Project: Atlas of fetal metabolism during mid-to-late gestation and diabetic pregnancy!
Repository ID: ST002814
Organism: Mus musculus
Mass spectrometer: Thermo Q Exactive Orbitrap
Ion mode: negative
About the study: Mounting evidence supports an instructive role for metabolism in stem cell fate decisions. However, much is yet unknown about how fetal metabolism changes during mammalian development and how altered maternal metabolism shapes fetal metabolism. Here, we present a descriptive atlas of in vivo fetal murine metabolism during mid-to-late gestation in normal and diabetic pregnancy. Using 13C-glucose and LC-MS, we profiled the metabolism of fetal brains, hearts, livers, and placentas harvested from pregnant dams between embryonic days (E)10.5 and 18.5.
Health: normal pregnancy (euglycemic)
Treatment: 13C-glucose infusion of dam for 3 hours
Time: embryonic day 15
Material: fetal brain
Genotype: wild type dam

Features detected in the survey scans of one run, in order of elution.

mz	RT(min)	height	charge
166.0599	2.84	1.9e4	-
232.9233	2.84	1.9e4	-
138.9857	2.84	1.9e4	-
173.9559	2.84	1.8e4	-
138.9397	2.84	1.8e4	-
175.0597	2.84	1.5e4	-
174.9529	2.84	1.4e4	-
288.0563	2.84	1.3e4	-
217.1177	2.89	9.6e4	-
116.9578	2.89	5.0e4	-
215.0456	2.89	3.1e4	-
111.0068	2.89	2.0e4	-
138.0542	2.89	1.9e4	-
186.1484	2.89	1.8e4	-
206.9481	2.89	1.8e4	-
191.0650	2.89	1.4e4	-
156.9415	2.89	1.4e4	-
235.9519	2.89	1.4e4	-
217.0022	2.95	2.2e5	1
162.0212	2.95	1.4e5	-
184.9662	2.95	6.2e4	-
133.9900	2.95	5.7e4	-
182.8985	2.95	5.5e4	-
121.0147	2.95	3.6e4	-
284.0873	2.95	3.1e4	-
215.1022	2.95	3.0e4	-
272.0173	2.95	2.7e4	-
164.0278	2.95	2.7e4	-
119.0696	2.95	2.1e4	-
167.0444	2.95	1.9e4	-
258.1447	2.95	1.9e4	-
314.1341	2.95	1.5e4	-
88.0468	2.95	1.4e4	-
158.0441	3.00	5.7e4	-
197.9616	3.00	3.8e4	-
263.0426	3.00	3.6e4	-
152.0446	3.00	3.1e4	-
460.1908	3.00	3.1e4	-
397.1706	3.00	3.1e4	-
249.0480	3.00	2.4e4	-
281.0878	3.00	2.4e4	-
222.0756	3.00	2.1e4	-
136.9974	3.00	2.1e4	-
164.9845	3.00	2.0e4	-
160.0960	3.00	1.7e4	-
100.0387	3.00	1.5e4	-
465.1962	3.00	1.4e4	-
199.9587	3.00	1.3e4	-
311.0481	3.00	1.3e4	-
255.0463	3.00	1.2e4	-
227.0657	3.06	2.2e5	1
204.0649	3.06	2.1e5	1
290.0615	3.06	8.3e4	-
243.1335	3.06	4.9e4	-
223.0743	3.06	4.5e4	-
445.0758	3.06	1.8e4	-
106.0392	3.06	1.7e4	-
203.0004	3.06	1.2e4	-
446.1755	3.11	1.4e5	1
182.9376	3.11	6.9e4	-
182.9793	3.11	3.4e4	-
252.0862	3.11	2.8e4	-
230.1380	3.11	1.8e4	-
225.0862	3.11	1.5e4	-
325.1058	3.11	1.3e4	-
281.0975	3.16	1.8e5	-
163.0698	3.16	9.3e4	1
149.0451	3.16	3.6e4	-
255.0873	3.16	3.0e4	-
310.1140	3.16	2.9e4	-
218.0908	3.22	5.2e4	-
258.9197	3.22	5.0e4	-
218.1398	3.22	3.9e4	-
218.0931	3.22	3.6e4	-
182.0444	3.22	2.8e4	-
321.0789	3.22	2.6e4	-
379.1701	3.22	1.4e4	-
240.0838	3.27	2.3e5	1
215.0657	3.27	8.5e4	1
429.1886	3.27	8.1e4	1
163.0165	3.27	7.4e4	-
400.0520	3.27	6.3e4	-
262.0658	3.27	5.9e4	-
179.0333	3.27	2.0e4	-
237.0535	3.27	1.7e4	-
136.0056	3.27	1.6e4	-
218.1200	3.27	1.5e4	-
392.0665	3.33	1.4e5	1
132.0107	3.33	5.0e4	-
276.9301	3.33	4.3e4	-
298.9118	3.33	4.2e4	-
451.1707	3.33	3.9e4	-
456.2326	3.33	3.2e4	-
182.9455	3.33	3.1e4	-
436.1120	3.33	3.0e4	-
208.0270	3.33	2.3e4	-
86.0230	3.33	2.2e4	-
282.1012	3.33	2.0e4	-
184.9679	3.33	2.0e4	-
219.0995	3.33	1.9e4	-
399.0559	3.33	1.9e4	-
103.9184	3.33	1.9e4	-
151.0108	3.33	1.6e4	-
236.0031	3.33	1.5e4	-
212.0006	3.38	1.5e5	-
322.0752	3.38	9.7e4	1
309.1109	3.38	4.7e4	-
146.0803	3.38	4.0e4	-
254.0786	3.38	3.4e4	-
106.9420	3.38	3.3e4	-
459.1935	3.38	2.8e4	-
266.0879	3.38	2.4e4	-
256.0577	3.38	2.2e4	-
445.1975	3.38	2.0e4	-
320.8935	3.38	1.8e4	-
195.0316	3.38	1.7e4	-
165.0541	3.38	1.7e4	-
410.0398	3.38	1.6e4	-
346.0473	3.38	1.5e4	-
244.0983	3.38	1.5e4	-
422.0340	3.38	1.3e4	-
344.0571	3.38	1.3e4	-
88.0387	3.43	7.9e4	-
90.0171	3.43	6.8e4	-
180.0397	3.43	6.4e4	-
218.1354	3.43	5.8e4	-
137.9387	3.43	3.9e4	-
218.0163	3.43	2.6e4	-
197.9562	3.43	2.1e4	-
218.0877	3.43	1.8e4	-
194.9383	3.43	1.2e4	-
278.0397	3.43	1.2e4	-
180.0320	3.49	8.9e4	-
409.1808	3.49	3.5e4	-
218.1867	3.49	3.5e4	-
221.0283	3.49	1.6e4	-
259.0129	3.49	1.4e4	-
218.0646	3.54	4.9e4	-
256.0923	3.54	4.9e4	-
133.0592	3.54	2.8e4	-
207.0859	3.54	2.0e4	-
182.9350	3.59	1.1e5	-
408.1126	3.59	1.1e5	1
73.0278	3.59	9.0e4	-
182.9870	3.59	8.6e4	-
394.0902	3.59	5.1e4	-
144.0647	3.59	4.9e4	-
243.0793	3.59	3.3e4	-
110.9740	3.59	3.0e4	-
430.0943	3.59	2.3e4	-
94.9687	3.59	2.0e4	-
120.9947	3.59	2.0e4	-
250.9770	3.59	1.9e4	-
407.0128	3.59	1.7e4	-
166.0595	3.59	1.7e4	-
240.0973	3.59	1.2e4	-
193.0804	3.64	1.7e5	-
165.9922	3.64	7.5e4	-
198.9525	3.64	6.7e4	-
210.9844	3.64	6.3e4	-
400.0895	3.64	5.5e4	-
166.0450	3.64	3.6e4	-
370.9530	3.64	2.9e4	-
112.0386	3.64	2.5e4	-
215.1271	3.64	2.3e4	-
489.0996	3.64	2.2e4	-
407.1084	3.64	2.2e4	-
218.0144	3.64	1.8e4	-
328.1052	3.64	1.8e4	-
203.1022	3.64	1.8e4	-
443.9543	3.64	1.7e4	-
174.0542	3.64	1.6e4	-
148.0057	3.64	1.6e4	-
200.0016	3.64	1.5e4	-
371.0355	3.64	1.4e4	-
244.1287	3.64	1.4e4	-
400.9948	3.64	1.4e4	-
212.0525	3.64	1.3e4	-
416.0982	3.64	1.3e4	-
187.9981	3.70	1.1e5	-
79.9553	3.70	8.5e4	-
142.0491	3.70	5.9e4	-
167.0155	3.70	4.1e4	-
181.0253	3.70	3.6e4	-
355.0233	3.70	3.2e4	-
378.0091	3.70	2.8e4	-
417.9584	3.70	2.5e4	-
326.1227	3.70	2.5e4	-
306.0248	3.70	2.2e4	-
185.0551	3.70	1.7e4	-
383.1110	3.70	1.4e4	-
236.1721	3.70	1.2e4	-
94.9819	3.70	1.2e4	-
134.0454	3.75	2.2e5	1
190.0162	3.75	1.1e5	-
166.0236	3.75	5.6e4	-
100.0023	3.75	2.9e4	-
170.0188	3.75	2.6e4	-
461.9648	3.75	2.4e4	-
355.0594	3.75	1.9e4	-
357.0955	3.75	1.7e4	-
166.0598	3.75	1.7e4	-
122.0229	3.75	1.7e4	-
169.0601	3.75	1.5e4	-
362.9674	3.75	1.4e4	-
147.0644	3.81	3.9e4	-
202.0705	3.81	3.7e4	-
105.0450	3.81	3.3e4	-
379.1699	3.81	2.6e4	-
227.9906	3.81	2.6e4	-
386.0378	3.81	1.7e4	-
340.0322	3.81	1.7e4	-
249.9988	3.81	1.4e4	-
204.0319	3.81	1.4e4	-
339.9811	3.86	1.2e5	1
377.1037	3.86	7.5e4	-
250.0739	3.86	2.1e4	-
165.9866	3.86	1.7e4	-
274.1105	3.86	1.6e4	-
250.1434	3.86	1.3e4	-
272.9641	3.91	2.3e5	-
304.0601	3.91	9.1e4	-
182.8960	3.91	7.8e4	-
274.9612	3.91	7.0e4	-
271.9599	3.91	3.9e4	-
258.9139	3.91	3.4e4	-
74.0231	3.91	3.1e4	-
84.9495	3.96	2.0e5	-
89.0111	3.96	1.5e5	-
256.9178	3.96	1.1e5	-
216.0860	3.96	9.5e4	-
292.1387	3.96	8.3e4	1
182.9372	3.96	8.0e4	-
183.0410	3.96	6.0e4	-
165.9948	3.96	4.6e4	-
164.0628	3.96	3.5e4	-
256.9690	3.96	3.4e4	-
166.0219	3.96	2.9e4	-
163.0383	3.96	2.0e4	-
248.0525	3.96	2.0e4	-
203.0310	3.96	1.7e4	-
92.0094	4.01	2.4e5	-
178.0162	4.01	1.4e5	-
350.1073	4.01	1.1e5	-
147.0433	4.01	7.9e4	-
192.0646	4.01	4.0e4	-
298.1586	4.01	3.3e4	-
258.0776	4.01	3.1e4	-
327.0832	4.01	2.9e4	-
135.0280	4.01	2.9e4	-
72.9915	4.01	2.5e4	-
301.1388	4.01	2.4e4	-
294.0403	4.01	2.2e4	-
353.1131	4.01	1.9e4	-
114.9562	4.01	1.8e4	-
261.1482	4.01	1.7e4	-
410.0851	4.07	2.4e5	1
182.9900	4.07	1.1e5	-
184.9662	4.07	5.9e4	-
328.0434	4.07	5.6e4	-
411.1068	4.07	4.1e4	-
182.9284	4.07	3.2e4	-
192.9963	4.07	3.0e4	-
211.0069	4.07	2.1e4	-
351.1303	4.07	1.9e4	-
137.0256	4.07	1.8e4	-
85.0026	4.07	1.3e4	-
279.0664	4.07	1.3e4	-
289.0356	4.07	1.2e4	-
193.0604	4.12	1.5e5	-
92.0566	4.12	1.4e5	-
187.0471	4.12	1.3e5	-
90.0162	4.12	1.3e5	-
329.0374	4.12	1.2e5	-
296.0983	4.12	9.6e4	-
188.0501	4.12	8.2e4	-
90.0284	4.12	7.5e4	-
412.1016	4.12	6.9e4	-
92.0367	4.12	6.5e4	-
90.0483	4.12	6.5e4	-
115.0188	4.12	6.3e4	-
164.0562	4.12	5.3e4	-
150.0212	4.12	4.5e4	-
93.0336	4.12	4.0e4	-
331.0344	4.12	4.0e4	-
91.0522	4.12	3.9e4	-
233.0822	4.12	3.7e4	-
162.0664	4.12	3.3e4	-
164.0458	4.12	3.1e4	-
265.0427	4.12	2.9e4	-
334.0250	4.12	2.9e4	-
187.0124	4.12	1.8e4	-
330.1286	4.12	1.8e4	-
454.1472	4.12	1.6e4	-
165.0209	4.12	1.6e4	-
201.0502	4.12	1.3e4	-
243.0607	4.17	1.4e5	-
253.0849	4.17	4.1e4	-
287.9882	4.17	3.4e4	-
201.0559	4.17	3.1e4	-
166.0263	4.17	2.9e4	-
220.1453	4.17	1.9e4	-
266.0094	4.17	1.6e4	-
193.1062	4.17	1.6e4	-
92.0088	4.23	1.7e5	-
92.0556	4.23	1.2e5	-
223.0377	4.23	1.1e5	-
182.9871	4.23	1.0e5	-
182.9341	4.23	9.7e4	-
338.0350	4.23	6.4e4	-
408.1389	4.23	6.1e4	-
433.0707	4.23	4.6e4	-
410.1545	4.23	4.2e4	-
267.0583	4.23	4.0e4	-
336.8967	4.23	2.8e4	-
166.9556	4.23	2.8e4	-
320.0901	4.23	2.5e4	-
421.1661	4.23	2.3e4	-
273.9841	4.23	1.9e4	-
78.9938	4.23	1.9e4	-
288.9843	4.28	1.5e5	-
217.0337	4.28	1.4e5	1
89.0271	4.28	1.4e5	-
92.0438	4.28	9.4e4	-
94.0483	4.28	8.1e4	-
174.0755	4.28	6.5e4	-
291.9946	4.28	4.3e4	-
404.1286	4.28	4.2e4	-
154.9454	4.28	4.0e4	-
239.0384	4.28	3.6e4	-
242.1018	4.28	3.3e4	-
278.0688	4.28	3.1e4	-
188.0594	4.28	2.8e4	-
173.9559	4.28	2.7e4	-
269.9778	4.28	2.4e4	-
413.1654	4.28	2.3e4	-
110.0230	4.28	2.2e4	-
96.9831	4.28	2.1e4	-
470.0061	4.28	2.0e4	-
92.0425	4.34	1.9e5	1
270.9740	4.34	8.5e4	-
174.0389	4.34	6.5e4	-
435.0865	4.34	3.0e4	-
232.9230	4.34	2.4e4	-
164.0335	4.34	2.0e4	-
235.0376	4.34	1.8e4	-
230.1130	4.34	1.6e4	-
172.9561	4.39	2.2e5	-
298.0222	4.39	1.9e5	-
89.0341	4.39	1.9e5	-
221.0106	4.39	1.7e5	1
135.0296	4.39	1.6e5	-
89.0171	4.39	1.6e5	1
89.0288	4.39	1.4e5	-
396.0694	4.39	9.9e4	-
224.0208	4.39	8.6e4	-
90.0361	4.39	6.1e4	-
105.9342	4.39	5.4e4	-
304.0508	4.39	4.4e4	-
217.0507	4.39	4.1e4	-
110.0342	4.39	3.5e4	-
387.0750	4.39	3.3e4	-
325.9657	4.39	3.3e4	-
279.0373	4.39	3.2e4	-
142.0855	4.39	2.9e4	-
343.0613	4.39	2.8e4	-
184.0709	4.39	2.6e4	-
224.0814	4.39	2.4e4	-
481.1909	4.39	1.9e4	-
152.0207	4.39	1.8e4	-
342.0118	4.39	1.8e4	-
253.1177	4.39	1.7e4	-
223.1070	4.39	1.3e4	-
207.0757	4.44	1.3e5	-
226.0817	4.44	1.1e5	-
182.9358	4.44	1.0e5	-
169.0158	4.44	1.0e5	-
92.0414	4.44	1.0e5	-
301.9988	4.44	7.3e4	-
398.0852	4.44	5.0e4	-
130.0801	4.44	4.9e4	-
182.9925	4.44	4.5e4	-
374.1547	4.44	3.8e4	-
182.9959	4.44	3.6e4	-
130.1054	4.44	3.4e4	-
166.0293	4.44	2.9e4	-
182.9462	4.44	2.8e4	-
159.0757	4.44	2.7e4	-
130.0946	4.44	2.7e4	-
113.0339	4.44	2.3e4	-
288.0563	4.44	2.0e4	-
230.9847	4.44	1.8e4	-
151.0382	4.44	1.6e4	-
138.9857	4.44	1.6e4	-
131.0696	4.44	1.6e4	-
197.0204	4.44	1.6e4	-
159.0282	4.44	1.4e4	-
161.0437	4.49	1.0e5	-
130.0701	4.49	9.0e4	-
372.1028	4.49	6.8e4	-
